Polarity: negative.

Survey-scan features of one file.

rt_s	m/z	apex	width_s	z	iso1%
1122	81.991	7.7e4	6	-	-
1122	268.940	6.9e4	4	-	-
1122	364.881	6.6e4	7	-	-
1122	469.852	5.5e4	10	-	-
1122	434.857	5.4e4	9	-	-
1122	352.947	5.1e4	10	-	-
1122	354.893	4.1e4	6	-	-
1124	122.963	1.8e5	6	-	-
1124	182.924	9.8e4	9	-	-
1124	306.923	9.4e4	16	-	-
1124	171.139	7.6e4	9	-	-
1124	220.179	6.0e4	6	-	-
1124	386.882	4.9e4	6	-	-
1125	334.914	7.9e4	6	-	-
1125	163.016	2.1e5	9	-	-
1125	123.004	1.3e5	9	-	-
1125	123.902	1.2e5	18	-	-
1125	860.722	1.1e5	6	-	-
1125	200.958	1.0e5	21	-	-
1125	84.991	9.0e4	9	-	-
1125	295.036	8.7e4	3	-	-
1125	228.914	8.3e4	9	-	-
1125	335.056	7.4e4	3	-	-
1125	264.161	5.6e4	7	-	-
1125	232.925	5.6e4	12	-	-
1125	486.856	5.3e4	6	-	-
1125	171.103	5.2e4	7	-	-
1125	337.905	4.6e4	7	-	-
1125	418.867	4.1e4	16	-	-
1125	254.930	4.1e4	4	-	-
1126	229.023	1.7e5	5	-	-
1126	228.839	1.3e5	9	-	-
1127	191.951	1.2e5	15	-	-
1127	166.951	9.5e4	9	-	-
1127	139.002	8.3e4	13	-	-
1127	268.910	6.1e4	4	-	-
1127	303.903	4.9e4	6	-	-
1127	369.387	3.9e4	6	-	-
1128	116.963	6.0e4	10	-	-
1128	401.075	5.9e4	12	-	-
